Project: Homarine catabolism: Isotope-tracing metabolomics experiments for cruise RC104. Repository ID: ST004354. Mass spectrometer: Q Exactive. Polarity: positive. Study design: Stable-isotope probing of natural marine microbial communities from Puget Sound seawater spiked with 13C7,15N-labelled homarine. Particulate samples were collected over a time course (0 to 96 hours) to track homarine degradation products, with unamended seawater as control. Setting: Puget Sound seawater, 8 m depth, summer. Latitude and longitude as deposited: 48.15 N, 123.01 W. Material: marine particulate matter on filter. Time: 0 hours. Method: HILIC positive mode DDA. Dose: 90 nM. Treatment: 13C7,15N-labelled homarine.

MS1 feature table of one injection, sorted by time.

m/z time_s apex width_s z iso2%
254.9654 1237 1.0e4 51 - -
117.1024 1237 8.9e3 9 - -
252.1439 1237 7.8e3 11 - -
257.9864 1237 7.6e3 14 - -
198.0092 1238 3.3e4 27 - -
239.9847 1240 3.3e4 483 - -
253.9611 1240 7.2e3 50 - -
166.0733 1241 9.4e3 32 - -
222.1122 1241 6.7e3 20 - -
99.9709 1244 1.3e4 89 - -
165.0508 1244 7.4e3 15 - -
174.9932 1244 7.0e3 16 - -
125.1074 1246 9.0e3 61 - -
110.0603 1246 7.2e3 33 - -
286.9852 1246 6.6e3 20 - -
123.0151 1247 8.8e3 87 - -
201.0012 1247 8.6e3 45 - -
123.0491 1248 2.4e4 10 - -
123.3942 1248 1.3e4 44 - -
103.0869 1248 1.0e4 82 - -
289.0000 1248 9.3e3 28 - -
238.9506 1248 8.2e3 30 - -
123.0655 1250 8.4e3 61 - -
142.9962 1250 7.7e3 8 - -
543.9409 1250 7.4e3 13 - -
300.9652 1251 7.1e3 63 - -
642.8871 1251 7.0e3 13 - -
165.0638 1253 3.5e4 6 - -
525.8928 1253 1.1e4 130 - -
111.5411 1253 1.0e4 13 - -
434.9291 1253 1.0e4 183 - -
144.0429 1253 7.7e3 47 - -
121.9732 1253 6.6e3 40 - -
192.9539 1255 8.1e3 47 - -
117.1024 1255 7.4e3 26 - -
178.0824 1257 7.1e3 54 - -
81.5211 1258 1.2e4 26 - -
498.9146 1258 8.7e3 12 - -
181.1626 1258 8.6e3 24 - -
98.9846 1258 8.5e3 9 - -
